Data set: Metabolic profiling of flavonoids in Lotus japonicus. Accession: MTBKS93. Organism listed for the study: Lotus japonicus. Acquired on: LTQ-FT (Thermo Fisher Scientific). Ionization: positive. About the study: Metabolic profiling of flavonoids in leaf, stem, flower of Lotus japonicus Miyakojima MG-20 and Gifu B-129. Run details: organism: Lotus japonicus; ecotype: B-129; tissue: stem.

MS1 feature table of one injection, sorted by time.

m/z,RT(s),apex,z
502.2156,378,2.8e4,1
505.1788,379,1.3e5,1
684.2598,379,1.2e5,1
689.2153,379,1.1e5,1
394.2817,379,8.3e4,1
487.1682,379,4.0e4,1
488.1998,379,3.1e4,-
352.2346,379,2.9e4,-
252.2180,380,9.8e4,-
843.2896,380,3.2e4,1
812.3079,380,2.1e4,-
287.1631,383,9.5e4,-
271.1891,383,9.4e4,-
380.0340,383,8.0e4,-
275.1248,383,5.4e4,1
379.0402,383,3.9e4,-
329.1391,383,3.2e4,-
1123.6875,383,2.4e4,1
252.2179,384,1.1e5,1
275.1249,385,1.3e5,1
307.0438,385,7.3e4,-
250.2104,385,3.8e4,-
291.0698,386,6.3e4,-
751.2316,386,4.4e4,1
251.0771,386,4.0e4,-
269.0877,386,2.1e4,-
379.1228,387,1.2e5,1
266.2337,387,9.8e4,-
713.2754,387,5.5e4,1
735.2575,387,4.9e4,1
322.2966,387,3.1e4,-
730.3017,387,2.4e4,-
271.1891,388,1.1e5,-
625.2223,388,6.7e4,1
663.1782,388,2.8e4,-
647.2042,389,4.9e4,1
266.2336,390,1.0e5,1
810.4203,390,6.7e4,2
272.1351,390,4.0e4,-
277.0905,390,2.5e4,-
286.1144,391,1.3e5,1
291.0698,391,1.1e5,1
377.2564,391,2.4e4,-
559.1511,392,6.0e4,1
347.0790,392,5.8e4,-
582.0346,392,3.8e4,1
575.1252,392,3.0e4,-
391.2831,392,2.9e4,-
349.0772,392,2.7e4,-
531.1923,392,2.3e4,-
537.1689,393,1.1e5,1
277.0905,393,4.7e4,-
545.1717,393,4.4e4,-
255.1085,393,4.0e4,-
580.0371,393,3.1e4,1
251.0772,393,9.2e4,1
633.1886,393,6.2e4,1
269.0879,393,6.0e4,-
469.3560,393,5.3e4,-
649.1625,393,3.2e4,-
619.2093,393,2.9e4,-
322.1510,394,6.6e4,-
370.1725,394,3.8e4,-
628.2332,394,3.4e4,-
384.1518,394,3.2e4,-
708.2295,395,9.9e4,-
322.2238,395,6.3e4,1
250.2108,395,3.0e4,-
707.2060,395,2.1e4,-
1065.3203,396,8.7e4,1
703.2741,396,8.3e4,-
800.3082,396,5.3e4,1
449.1523,396,2.9e4,-
1046.3382,396,2.7e4,-
490.1791,397,6.5e4,1
543.1351,398,8.7e4,-
689.2152,398,2.9e4,-
505.1788,400,9.4e4,1
649.2223,400,6.2e4,1
342.1410,400,3.4e4,-
289.0931,400,2.7e4,-
522.2055,401,1.3e5,1
487.1682,401,8.1e4,1
1027.3638,401,7.6e4,1
523.1896,401,5.9e4,1
667.2332,401,5.4e4,1
847.2984,401,4.2e4,1
684.2599,401,3.8e4,-
730.3020,401,3.2e4,-
446.1889,401,2.5e4,-
361.1357,401,2.4e4,-
527.1610,402,6.0e4,1
705.1894,402,2.7e4,1
471.2208,403,9.1e4,1
503.2108,403,4.5e4,1
556.1573,403,3.3e4,-
363.2771,404,5.2e4,1
864.3251,404,2.8e4,1
885.2549,404,2.1e4,1
377.3027,405,6.5e4,-
814.9935,405,3.4e4,-
816.9903,405,3.3e4,1
335.2556,405,2.4e4,-
869.2804,405,2.3e4,-
1049.3462,406,9.9e4,1
1046.8397,406,2.5e4,-
1046.3964,406,2.2e4,1
627.2381,406,2.1e4,-
266.2337,407,1.0e5,1
361.1550,407,7.6e4,1
533.1579,407,7.5e4,2
704.2175,407,6.3e4,2
875.2775,407,5.0e4,2
362.0986,407,3.9e4,2
250.2103,407,3.7e4,-
738.1560,407,2.9e4,-
383.0793,407,2.6e4,-
541.1442,407,2.6e4,-
883.2642,407,2.2e4,2
525.1691,407,2.1e4,2
712.2035,407,2.1e4,2
252.2180,408,1.1e5,-
469.3560,408,6.0e4,1
504.1950,408,7.5e4,1
889.3576,408,3.0e4,-
271.1891,409,1.1e5,-
287.1631,409,9.1e4,-
250.2104,410,3.5e4,-
357.1407,410,2.9e4,-
716.2864,410,2.7e4,-
721.2419,410,2.5e4,-
374.1674,411,4.1e4,-
255.0982,411,3.6e4,-
395.0969,411,2.2e4,-
593.1958,412,4.9e4,1
322.2966,412,3.3e4,-
377.2927,413,1.4e5,1
272.1140,413,3.2e4,-
610.2215,413,2.3e4,-
319.1875,417,4.7e4,-
1123.6874,417,2.2e4,1
295.2684,418,7.0e4,1
335.0653,418,3.3e4,-
271.1891,419,1.1e5,1
377.0432,419,4.2e4,-
286.2136,419,2.4e4,-
478.9887,419,2.3e4,-
266.2337,420,1.1e5,-
480.9860,421,2.9e4,1
252.2180,422,9.4e4,-
378.2768,422,3.8e4,1
521.1322,422,2.8e4,-
519.1352,422,2.5e4,-
583.0550,422,2.2e4,-
263.0173,423,2.8e4,-
810.4200,423,8.6e4,2
441.1235,424,3.1e4,-
408.2876,424,2.8e4,-
427.1442,424,2.7e4,-
346.2603,425,5.5e4,1
347.2192,425,3.7e4,-
699.1323,425,2.7e4,-
471.0980,425,2.1e4,-
457.1185,426,1.3e5,1
263.0175,426,6.5e4,-
440.1308,426,6.2e4,2
552.1580,426,5.2e4,-
447.1204,426,5.2e4,-
473.0926,426,4.0e4,-
707.1260,426,4.0e4,-
459.1042,426,3.5e4,-
685.1525,426,3.3e4,-
335.0931,426,3.1e4,-
465.1216,426,3.0e4,-
474.0689,426,2.9e4,-
438.1837,426,2.8e4,-
475.0765,426,2.7e4,-
452.1632,426,2.2e4,-
385.1358,427,9.8e4,1
250.2104,427,4.1e4,-
693.1467,427,4.0e4,-
445.1952,428,8.9e4,-
263.0885,428,4.3e4,-
783.2456,428,4.1e4,1
800.2721,428,3.7e4,-
555.1566,429,6.1e4,-
585.1813,429,5.5e4,-
278.0883,429,3.1e4,-
744.0878,429,2.9e4,-
330.1410,429,2.4e4,-
560.1315,430,1.4e5,1
331.1991,430,1.4e5,1
403.1368,430,7.9e4,-
607.2119,430,6.8e4,1
621.2277,430,3.4e4,-
465.2104,430,2.8e4,-
624.2390,430,2.5e4,-
277.1042,430,2.3e4,-
332.5635,430,2.2e4,-
527.2112,431,1.4e5,1
455.2637,431,1.1e5,1
527.1750,431,5.6e4,-
541.2271,431,5.2e4,-
566.1863,431,5.2e4,-
250.0932,431,4.9e4,-
428.2523,431,4.0e4,-
414.1628,431,3.3e4,-
300.1303,431,3.1e4,-
523.1802,431,2.4e4,-
599.1968,431,2.2e4,-
609.1700,432,9.3e4,1
368.1568,432,5.4e4,-
287.0775,432,4.9e4,-
605.1962,432,4.9e4,-
323.0987,432,4.6e4,-
339.0938,432,4.1e4,-
572.1857,432,3.6e4,-
265.0930,432,3.4e4,-
275.1250,432,3.2e4,-
622.2231,432,3.1e4,-
587.1851,432,2.9e4,-
512.1505,432,2.4e4,-
678.2133,432,2.1e4,-
643.1529,432,2.1e4,-
305.0881,433,9.7e4,1
344.1356,433,6.8e4,1
337.1145,433,6.8e4,-
250.2104,433,3.3e4,-
682.2350,433,2.1e4,-
356.1204,434,2.2e4,-
266.2337,435,1.1e5,-
252.2180,435,9.4e4,1
332.1354,437,7.4e4,-
287.1631,437,7.0e4,-
271.1890,439,1.5e5,1
266.2336,440,1.3e5,1
324.2393,440,3.4e4,-
469.3558,441,6.3e4,1
440.1782,443,4.1e4,1
322.2965,445,2.9e4,-
324.2393,446,7.4e4,1
814.9926,448,7.0e4,-
816.9895,448,6.7e4,1
322.2964,448,2.8e4,-
381.1342,449,8.2e4,1
818.9868,452,3.7e4,-
321.9631,453,2.8e4,-
812.9953,455,2.9e4,-
441.0207,456,2.9e4,-
266.2336,457,1.3e5,-
271.1890,459,9.1e4,-
287.1631,459,3.2e4,-
391.2859,459,2.2e4,-
480.9860,463,4.5e4,-
478.9886,466,3.4e4,-
295.2684,467,8.8e4,1
322.2965,467,4.3e4,-
674.1341,467,2.4e4,-
252.2179,468,1.3e5,1
482.9835,472,2.2e4,1
287.1630,475,3.0e4,-
295.2684,480,7.8e4,-
1146.7620,480,2.2e4,-
266.2336,482,1.3e5,1
271.1890,488,1.1e5,-
250.2104,491,3.7e4,-
322.2965,493,3.2e4,-
295.2684,494,6.1e4,-
322.2965,497,3.2e4,-
345.0806,500,4.0e4,1
361.0547,500,2.6e4,1
340.1252,501,6.6e4,1
250.2104,505,3.8e4,1
322.2965,507,3.0e4,-
266.2336,511,1.3e5,-
345.0805,515,2.1e4,-
287.1630,516,3.3e4,-
295.2684,522,6.2e4,-
250.2104,524,3.5e4,1
266.2336,527,1.4e5,1
287.1630,531,3.6e4,-
271.1890,532,1.3e5,1
271.1889,537,1.4e5,-
295.2684,546,6.4e4,-
252.2179,548,9.3e4,1
1123.6857,548,4.2e4,-
322.2965,554,2.6e4,-
252.2179,556,8.8e4,-
250.2103,557,3.8e4,-
287.1630,557,3.3e4,-
271.1889,558,1.4e5,-
1124.6890,560,2.8e4,-
252.2179,563,8.6e4,-
287.1630,563,3.7e4,-
271.1889,564,1.4e5,1
267.2370,566,2.2e4,-
322.2964,566,2.1e4,-
295.2684,569,5.8e4,-
322.2965,571,2.2e4,-
250.2104,572,3.6e4,-
287.1630,575,4.1e4,1
250.2103,575,3.4e4,-
295.2684,576,5.9e4,-
322.2965,579,2.2e4,-
287.1630,580,3.7e4,-
250.2104,581,3.4e4,-
267.2370,586,2.1e4,-
469.3557,586,1.1e5,1
266.2335,590,1.5e5,-
295.2684,593,5.7e4,-
287.1630,595,3.6e4,1
271.1889,598,1.4e5,1
250.2103,601,3.6e4,-
322.2964,604,2.3e4,-
252.2179,605,9.1e4,-
271.1890,606,1.5e5,1
250.2104,606,3.7e4,1
331.1989,609,6.4e4,1
322.2964,611,6.0e4,1
344.1354,613,2.5e4,-
272.1924,617,2.1e4,-
470.3591,622,2.9e4,1
267.2370,622,2.3e4,-
295.2684,624,5.9e4,-
252.2179,624,8.7e4,-
469.3557,635,1.1e5,-
480.9859,636,3.6e4,1
252.2179,637,8.3e4,-
250.2104,637,4.0e4,-
478.9885,640,2.9e4,-
814.9926,642,2.7e4,-
816.9895,642,2.6e4,-
295.2685,643,5.7e4,-
308.0225,643,2.8e4,-
409.0211,648,6.3e4,-
446.9768,649,8.6e4,1
438.9825,649,6.9e4,-
615.0386,649,4.6e4,-
601.0497,649,2.2e4,-
404.0366,650,8.8e4,-
596.0650,650,5.4e4,1
308.0225,650,5.3e4,2
402.0896,650,4.5e4,-
621.0559,650,3.8e4,1
423.0190,650,2.7e4,-
631.0111,651,4.4e4,-
807.0671,651,4.4e4,1
639.0053,651,4.2e4,1
322.2965,651,3.8e4,-
385.0630,651,2.3e4,-
500.0506,652,9.8e4,2
437.9747,652,6.7e4,-
355.9969,652,2.4e4,-
252.2179,653,7.1e4,-
256.1401,653,3.5e4,-
450.9726,653,3.0e4,-
261.0955,653,2.6e4,-
523.0900,653,2.6e4,-
453.1236,654,3.1e4,1
252.2179,657,7.4e4,-
348.0027,657,2.1e4,-
266.2336,659,1.4e5,-
322.2965,664,2.6e4,-
391.2859,664,2.6e4,-
252.2179,668,7.8e4,1
295.2684,668,5.3e4,-
250.2104,668,4.0e4,-
287.1631,670,2.7e4,-
261.0955,675,2.2e4,-
271.1890,676,1.3e5,1
469.3558,678,7.0e4,1
267.2375,678,2.2e4,-
261.0955,679,3.6e4,1
256.1401,680,4.1e4,1
250.2104,680,3.9e4,1
267.2370,682,2.3e4,-
308.0225,687,2.5e4,-
252.2179,690,7.8e4,-
446.9768,691,6.7e4,1
409.0211,692,5.1e4,-
437.9747,692,4.0e4,-
438.9825,693,5.6e4,1
500.0505,693,4.4e4,2
308.0225,693,4.2e4,-
807.0670,693,3.5e4,1
322.2965,693,2.9e4,1
450.9725,693,2.6e4,-
596.0649,693,2.3e4,2
404.0365,694,5.1e4,2
615.0384,694,4.7e4,-
631.0110,694,3.0e4,1
402.0896,694,2.9e4,-
423.0190,694,2.7e4,-
639.0052,694,2.6e4,-
621.0558,694,2.5e4,1
429.0274,694,2.1e4,-
381.1342,695,1.0e5,1
295.2684,695,5.4e4,-
250.2104,695,3.8e4,-
295.2685,709,5.0e4,1
